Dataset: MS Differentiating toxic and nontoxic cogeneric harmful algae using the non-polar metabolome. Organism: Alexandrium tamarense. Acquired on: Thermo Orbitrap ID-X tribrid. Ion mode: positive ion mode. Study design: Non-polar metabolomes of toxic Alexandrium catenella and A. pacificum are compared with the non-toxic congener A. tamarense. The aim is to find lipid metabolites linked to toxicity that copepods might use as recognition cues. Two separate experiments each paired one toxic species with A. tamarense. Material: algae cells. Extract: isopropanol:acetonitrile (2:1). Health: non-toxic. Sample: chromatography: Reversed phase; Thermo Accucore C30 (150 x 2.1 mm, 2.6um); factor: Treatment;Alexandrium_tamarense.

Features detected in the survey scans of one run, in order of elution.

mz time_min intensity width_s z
906.570 2.26 8.9e5 2 1
770.542 2.26 7.4e5 3 1
892.657 2.26 6.7e5 4 -
691.467 2.26 5.4e5 4 2
641.144 2.26 5.1e5 2 -
466.410 2.26 4.6e5 3 -
421.352 2.26 4.1e5 2 -
765.458 2.26 3.8e5 6 1
270.316 2.26 3.7e5 2 -
1345.816 2.26 3.5e5 3 1
735.494 2.26 3.3e5 3 2
612.468 2.26 3.1e5 2 -
381.420 2.27 2.0e6 3 1
802.547 2.27 1.5e6 3 1
676.500 2.27 1.1e6 3 1
848.631 2.27 1.0e6 3 1
647.441 2.27 8.1e5 3 2
669.454 2.27 6.7e5 3 2
399.308 2.27 6.4e5 4 -
422.384 2.27 5.9e5 3 -
723.542 2.27 4.3e5 3 2
572.888 2.27 3.7e5 5 2
926.636 2.27 3.6e5 4 -
998.524 2.27 3.5e5 7 1
464.431 2.27 3.3e5 2 -
394.353 2.28 2.6e6 3 1
377.326 2.28 1.5e6 3 1
804.605 2.28 1.5e6 3 1
786.537 2.28 1.3e6 4 1
625.428 2.28 8.6e5 4 2
786.552 2.28 7.7e5 4 1
636.447 2.28 5.5e5 3 1
682.489 2.28 4.9e5 5 1
568.442 2.28 3.9e5 3 -
532.421 2.29 2.7e6 3 1
760.578 2.29 1.7e6 3 1
783.552 2.29 1.4e6 4 1
836.531 2.29 8.3e5 4 1
289.216 2.29 7.2e5 3 1
354.337 2.29 7.1e5 7 1
378.358 2.29 6.9e5 3 -
531.274 2.29 5.7e5 4 1
752.563 2.29 4.9e5 3 2
370.332 2.29 4.8e5 4 -
550.875 2.29 3.2e5 6 2
716.552 2.30 2.3e6 3 1
494.803 2.30 1.7e6 4 2
333.300 2.30 1.5e6 3 1
603.415 2.30 1.2e6 3 2
350.327 2.30 1.2e6 3 1
488.794 2.30 1.0e6 4 2
487.795 2.30 9.9e5 3 2
848.588 2.30 8.4e5 3 -
1008.589 2.30 7.7e5 6 1
808.468 2.30 6.9e5 2 1
767.473 2.30 5.9e5 4 -
576.332 2.30 3.2e5 4 -
684.468 2.30 3.2e5 6 -
495.802 2.31 2.5e6 3 2
818.505 2.31 2.4e6 4 1
802.510 2.31 1.9e6 6 1
714.390 2.31 1.3e6 3 1
581.401 2.31 1.3e6 3 2
599.410 2.31 8.9e5 7 1
990.579 2.31 8.0e5 3 1
992.594 2.31 6.9e5 6 -
355.282 2.31 5.8e5 3 -
940.570 2.31 4.9e5 4 1
860.588 2.31 4.7e5 9 -
528.862 2.31 4.5e5 5 2
685.500 2.31 4.5e5 2 -
506.849 2.31 4.5e5 5 2
852.562 2.31 4.1e5 3 1
912.583 2.31 3.6e5 6 -
697.363 2.31 3.6e5 2 -
524.416 2.31 3.2e5 3 -
540.387 2.32 3.0e6 2 1
672.526 2.32 3.0e6 3 1
823.461 2.32 1.2e6 4 1
784.468 2.32 1.1e6 3 1
559.388 2.32 1.0e6 3 2
422.348 2.32 8.1e5 3 1
387.311 2.32 7.8e5 3 1
790.547 2.32 7.0e5 3 1
794.518 2.32 5.9e5 3 1
602.427 2.32 5.5e5 3 1
895.576 2.32 4.8e5 4 -
450.379 2.32 4.4e5 3 -
742.421 2.32 4.0e5 3 -
928.615 2.32 4.0e5 4 1
828.526 2.32 3.7e5 6 -
936.584 2.32 3.3e5 4 -
834.552 2.32 3.1e5 8 -
807.466 2.33 2.6e6 4 1
406.217 2.33 2.1e6 19 1
898.604 2.33 1.8e6 3 -
872.589 2.33 1.2e6 2 1
908.625 2.33 1.0e6 3 1
537.375 2.33 8.5e5 4 2
890.599 2.33 6.0e5 3 -
620.393 2.33 5.1e5 3 -
1012.691 2.33 5.1e5 3 1
484.836 2.33 4.0e5 4 -
633.455 2.33 3.9e5 3 -
997.550 2.33 3.9e5 6 1
864.620 2.33 3.7e5 4 -
781.583 2.33 3.3e5 3 2
1056.717 2.33 3.2e5 4 -
629.347 2.34 2.1e6 3 1
848.588 2.34 1.2e6 3 -
968.665 2.34 6.1e5 4 1
942.630 2.34 5.4e5 7 1
993.598 2.34 4.4e5 10 1
956.646 2.34 3.7e5 5 -
728.510 2.35 2.4e6 3 1
624.447 2.35 2.1e6 3 1
910.604 2.35 1.0e6 3 1
734.463 2.35 7.4e5 3 1
922.604 2.35 6.6e5 6 1
515.362 2.35 6.4e5 3 2
790.526 2.35 6.2e5 3 -
706.489 2.35 5.8e5 4 1
589.429 2.35 5.2e5 3 -
734.520 2.35 4.6e5 3 -
862.604 2.35 4.3e5 15 -
711.387 2.35 3.7e5 2 -
493.349 2.35 3.1e5 2 -
660.481 2.35 3.1e5 2 -
880.612 2.36 8.9e5 4 1
938.635 2.36 8.9e5 3 1
776.510 2.36 8.7e5 4 1
545.402 2.36 6.6e5 4 -
400.426 2.36 6.6e5 3 1
802.589 2.36 5.2e5 2 -
335.303 2.36 4.7e5 3 -
376.319 2.36 4.6e5 9 -
336.326 2.36 4.5e5 8 -
776.531 2.36 4.2e5 4 -
950.698 2.36 3.8e5 3 1
777.534 2.36 3.8e5 2 -
414.442 2.36 3.6e5 2 -
966.703 2.37 1.8e6 3 1
431.384 2.37 1.1e6 6 1
980.719 2.37 8.1e5 3 1
758.563 2.37 6.7e5 3 1
906.672 2.37 4.2e5 4 -
917.554 2.37 3.5e5 2 -
861.591 2.37 3.5e5 10 -
1239.843 2.37 3.2e5 2 1
714.536 2.37 1.1e6 3 1
720.505 2.37 8.1e5 4 1
836.586 2.37 7.0e5 4 1
792.561 2.37 6.1e5 5 1
807.556 2.37 3.7e5 3 -
828.605 2.37 3.5e5 3 -
808.559 2.37 3.2e5 3 -
501.376 2.38 2.0e6 3 1
848.588 2.38 1.2e6 2 1
714.605 2.38 7.7e5 3 1
668.473 2.38 6.7e5 3 1
748.535 2.38 6.3e5 4 -
862.646 2.38 5.1e5 4 1
753.362 2.38 4.7e5 3 -
452.395 2.39 2.7e6 3 1
846.573 2.39 2.0e6 7 1
804.562 2.39 1.4e6 7 -
670.510 2.39 1.1e6 3 1
800.516 2.39 6.0e5 3 1
818.620 2.39 5.8e5 3 1
841.542 2.39 5.7e5 6 1
906.609 2.39 5.0e5 4 1
173.448 2.39 4.8e5 15 -
844.521 2.39 4.5e5 7 1
826.511 2.39 4.3e5 4 1
435.368 2.39 3.7e5 3 -
819.497 2.39 3.4e5 3 -
863.524 2.39 3.2e5 3 -
427.195 2.40 2.4e6 3 1
340.394 2.40 2.1e6 3 1
683.544 2.40 1.7e6 2 1
406.329 2.40 1.6e6 6 1
675.466 2.40 1.5e6 3 1
712.515 2.40 1.2e6 4 -
1360.070 2.40 8.5e5 4 1
774.594 2.40 7.5e5 4 1
829.477 2.40 7.4e5 3 1
798.537 2.40 6.9e5 3 1
373.311 2.40 6.3e5 3 -
820.482 2.40 6.1e5 3 1
669.547 2.40 5.6e5 2 1
707.503 2.40 5.4e5 6 1
379.263 2.40 4.7e5 3 -
722.520 2.40 4.6e5 3 -
1359.073 2.40 4.4e5 4 -
775.471 2.40 4.3e5 4 -
481.314 2.40 4.0e5 3 -
784.578 2.40 3.9e5 3 -
818.542 2.40 3.9e5 4 -
940.614 2.40 3.8e5 7 1
563.265 2.40 3.8e5 3 -
883.626 2.40 3.6e5 2 -
731.446 2.40 3.3e5 6 -
685.578 2.41 3.0e6 3 -
703.588 2.41 2.7e6 4 -
413.324 2.41 2.6e6 3 -
374.307 2.41 2.0e6 3 1
331.284 2.41 1.9e6 4 1
674.463 2.41 1.9e6 3 -
679.418 2.41 1.8e6 3 1
712.430 2.41 1.8e6 3 1
313.274 2.41 1.6e6 4 1
848.588 2.41 1.3e6 4 1
626.484 2.41 1.2e6 3 1
631.439 2.41 9.4e5 3 -
864.583 2.41 6.6e5 18 1
798.500 2.41 5.2e5 2 -
357.281 2.41 5.0e5 3 -
725.514 2.41 4.9e5 3 1
779.549 2.41 4.8e5 2 -
670.309 2.41 4.7e5 2 -
862.584 2.41 4.5e5 4 1
621.391 2.41 4.2e5 3 1
250.178 2.41 4.2e5 5 -
820.518 2.41 3.9e5 4 -
392.345 2.41 3.9e5 2 -
854.577 2.41 3.4e5 3 -
408.368 2.42 1.8e6 4 -
348.311 2.42 1.1e6 4 -
828.526 2.42 9.3e5 4 1
409.372 2.42 8.9e5 2 -
391.342 2.42 8.4e5 3 -
582.406 2.42 8.3e5 3 -
846.536 2.42 7.6e5 5 1
826.568 2.42 7.5e5 4 1
838.583 2.42 6.1e5 3 1
735.523 2.42 4.9e5 3 -
660.424 2.42 3.3e5 2 -
954.539 2.42 3.3e5 9 1
730.568 2.43 1.1e6 3 1
587.413 2.43 9.8e5 3 1
833.481 2.43 9.1e5 5 1
880.593 2.43 5.6e5 4 1
738.552 2.43 4.8e5 3 -
847.553 2.43 4.3e5 2 1
415.237 2.43 3.8e5 6 -
1160.797 2.43 3.6e5 2 -
744.505 2.43 3.4e5 4 1
990.579 2.43 3.2e5 4 -
643.436 2.44 2.6e6 3 1
582.458 2.44 1.4e6 3 1
628.195 2.44 1.3e6 3 1
228.196 2.44 1.2e6 5 -
369.298 2.44 1.1e6 3 1
338.342 2.44 9.6e5 13 1
714.389 2.44 6.2e5 2 -
852.508 2.44 5.3e5 3 1
654.437 2.44 5.0e5 3 -
812.589 2.44 5.0e5 4 1
956.646 2.44 4.4e5 5 1
717.545 2.44 4.0e5 3 -
266.173 2.44 4.0e5 4 -
585.430 2.44 3.5e5 3 -
659.392 2.44 3.5e5 3 -
712.589 2.44 3.1e5 4 -
902.614 2.45 2.3e6 7 1
778.502 2.45 2.3e6 3 1
364.342 2.45 1.7e6 3 1
686.541 2.45 1.7e6 3 1
347.316 2.45 1.7e6 3 1
918.609 2.45 1.4e6 7 1
864.562 2.45 9.4e5 4 1
384.347 2.45 8.1e5 14 1
732.616 2.45 7.9e5 3 1
647.471 2.45 6.1e5 2 -
901.602 2.45 5.7e5 4 -
392.374 2.45 5.7e5 3 -
740.552 2.45 5.5e5 5 1
643.397 2.45 5.4e5 7 -
830.542 2.45 5.1e5 6 1
706.431 2.45 4.5e5 3 -
636.426 2.45 4.1e5 2 1
226.180 2.45 4.1e5 6 -
938.635 2.45 3.8e5 5 -
782.542 2.45 3.4e5 12 -
642.515 2.46 2.6e6 3 1
798.573 2.46 1.5e6 3 1
538.431 2.46 1.5e6 3 -
960.633 2.46 1.3e6 3 1
543.387 2.46 8.1e5 3 -
430.353 2.46 6.7e5 2 -
641.381 2.46 5.7e5 4 1
829.542 2.46 4.9e5 3 -
882.586 2.46 4.6e5 3 1
766.526 2.46 4.2e5 3 1
702.479 2.46 3.8e5 3 -
702.494 2.46 3.2e5 5 1
818.578 2.47 1.6e6 4 1
719.450 2.47 5.9e5 3 1
728.425 2.47 5.3e5 3 -
303.289 2.47 4.7e5 3 -
746.520 2.47 4.6e5 5 1
638.442 2.47 4.2e5 12 1
835.497 2.47 4.1e5 3 -
901.623 2.47 3.9e5 3 -
868.630 2.47 3.8e5 3 1
410.472 2.47 3.3e5 3 -
774.552 2.47 3.2e5 6 -
471.452 2.47 3.1e5 8 -
598.489 2.48 2.9e6 3 1
866.578 2.48 2.5e6 4 1
926.635 2.48 2.0e6 4 1
676.478 2.48 1.7e6 4 1
802.583 2.48 1.3e6 7 1
681.434 2.48 1.1e6 3 1
494.405 2.48 1.1e6 3 1
696.526 2.48 1.0e6 4 1
918.630 2.48 4.6e5 3 1
499.361 2.48 4.5e5 3 -
714.494 2.48 4.0e5 4 1
666.434 2.48 3.4e5 3 -
664.457 2.48 3.4e5 3 -
788.567 2.49 2.7e6 2 -
904.593 2.49 2.2e6 9 1
986.489 2.49 1.9e6 3 1
704.510 2.49 1.8e6 3 1
664.478 2.49 1.3e6 3 1
746.557 2.49 1.3e6 3 1
885.368 2.49 1.3e6 3 1
742.526 2.49 1.2e6 3 1
760.573 2.49 9.0e5 3 1
978.667 2.49 8.3e5 3 1
907.350 2.49 6.0e5 3 1
684.526 2.49 4.1e5 3 1
665.418 2.49 4.1e5 8 1
878.614 2.49 3.5e5 3 1
883.570 2.49 3.4e5 4 -
554.463 2.49 3.1e6 3 1
889.602 2.49 2.8e6 9 1
688.494 2.49 1.3e6 7 1
713.462 2.49 7.8e5 3 1
660.462 2.49 7.8e5 8 1
450.379 2.49 5.7e5 3 -
816.599 2.49 3.9e5 4 -
894.573 2.49 3.8e5 3 1
906.645 2.49 3.2e5 3 1
640.500 2.50 5.1e5 3 1
760.536 2.50 4.9e5 4 1
700.479 2.50 4.5e5 4 -
786.552 2.51 2.5e6 4 1
652.500 2.51 1.2e6 3 1
566.463 2.51 6.6e5 3 1
429.405 2.51 6.0e5 8 1
770.557 2.51 3.8e5 3 1
619.418 2.51 3.7e5 5 -
407.220 2.51 3.3e5 10 -
625.425 2.52 2.8e6 4 1
940.651 2.52 2.0e6 4 1
752.510 2.52 1.2e6 3 1
473.431 2.52 1.1e6 7 1
784.476 2.52 1.0e6 3 1
346.310 2.52 6.2e5 3 -
749.439 2.52 5.9e5 3 1
596.473 2.52 4.9e5 3 1
844.594 2.52 4.6e5 5 1
515.392 2.52 4.4e5 3 -
487.447 2.52 4.4e5 7 1
244.191 2.52 4.4e5 5 -
666.473 2.52 4.0e5 8 1
406.353 2.52 3.5e5 3 -
762.552 2.52 3.2e5 4 1
964.651 2.53 2.8e6 4 1
854.614 2.53 1.7e6 3 1
780.541 2.53 1.4e6 3 1
565.404 2.53 1.1e6 5 1
1242.870 2.53 4.0e5 3 1
483.347 2.53 3.2e5 2 -
645.413 2.53 3.2e5 9 -
728.510 2.54 2.4e6 4 1
500.374 2.54 2.2e6 3 1
505.329 2.54 5.9e5 3 1
788.609 2.54 4.4e5 3 1
666.515 2.54 4.0e5 3 -
962.648 2.55 2.2e6 3 1
934.617 2.55 1.1e6 4 1
917.591 2.55 1.0e6 4 1
950.635 2.55 5.5e5 5 1
494.442 2.55 5.0e5 3 1
1110.621 2.55 4.2e5 5 1
552.447 2.55 3.2e5 6 -
1004.695 2.55 3.1e5 3 -
608.473 2.56 9.5e5 3 1
471.366 2.56 5.6e5 4 1
605.397 2.56 4.1e5 4 1
857.610 2.56 4.1e5 3 1
744.584 2.56 3.8e5 3 1
714.446 2.57 3.1e6 3 1
628.473 2.57 1.1e6 3 1
522.436 2.57 7.7e5 3 1
450.415 2.57 6.0e5 3 1
386.327 2.57 4.6e5 3 -
